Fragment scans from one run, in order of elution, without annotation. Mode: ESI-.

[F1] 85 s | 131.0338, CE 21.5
mz	Rel. Int.
113.925	100
99.924	55
87.044	32
131.034	16
85.064	15
113.023	7
98.938	6
63.063	6
103.001	6
60.959	5

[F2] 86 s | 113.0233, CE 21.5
mz	Rel. Int.
68.994	100

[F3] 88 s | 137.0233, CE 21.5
mz	Rel. Int.
137.023	100
93.033	62
99.925	14
94.931	9

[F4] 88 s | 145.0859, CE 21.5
mz	Rel. Int.
115.919	100
100.932	72
116.920	11
99.924	9
101.932	8
116.927	6
83.049	2

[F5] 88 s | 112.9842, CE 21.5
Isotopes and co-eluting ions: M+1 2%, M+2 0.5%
mz	Rel. Int.
68.994	100
112.984	10

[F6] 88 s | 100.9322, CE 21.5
mz	Rel. Int.
100.932	100
100.925	34
99.924	32
100.967	1
101.059	1

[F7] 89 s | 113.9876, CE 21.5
mz	Rel. Int.
69.998	100
68.994	92
97.930	53
113.987	22
70.959	22
106.848	4
59.049	4

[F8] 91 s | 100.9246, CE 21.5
mz	Rel. Int.
100.925	100
70.621	5

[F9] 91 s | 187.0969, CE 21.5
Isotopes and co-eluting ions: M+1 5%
mz	Rel. Int.
187.097	100
125.096	42
159.893	8
99.924	6
113.925	6
158.892	5
141.127	4
143.898	4
116.927	3
98.938	3
142.897	3
97.930	3
126.100	2
59.012	2
115.920	2
143.107	2
143.070	2
115.872	1

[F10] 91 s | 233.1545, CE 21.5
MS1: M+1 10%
mz	Rel. Int.
233.154	100
69.024	21
69.029	4
129.018	2
83.048	2
115.003	1
159.065	1
189.200	1
98.018	1

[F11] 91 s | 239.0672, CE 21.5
mz	Rel. Int.
195.138	100
239.067	87
154.063	15
195.174	7
101.059	6
223.029	3
112.984	3
182.058	3
167.143	2

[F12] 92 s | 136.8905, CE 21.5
mz	Rel. Int.
136.891	100
93.033	11

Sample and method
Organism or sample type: Solanum lycopersicum
Instrument: Thermo Q Exactive Plus Orbitrap
Preparation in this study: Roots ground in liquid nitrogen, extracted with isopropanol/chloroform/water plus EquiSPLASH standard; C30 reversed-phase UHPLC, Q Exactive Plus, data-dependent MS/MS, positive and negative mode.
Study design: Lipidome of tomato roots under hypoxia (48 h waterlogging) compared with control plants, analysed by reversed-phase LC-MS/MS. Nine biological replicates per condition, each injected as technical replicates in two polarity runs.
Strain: Moneymaker
Method: C30 reversed phase, negative mode
Material: roots
Treatment: hypoxia (48 h waterlogging)
Extract: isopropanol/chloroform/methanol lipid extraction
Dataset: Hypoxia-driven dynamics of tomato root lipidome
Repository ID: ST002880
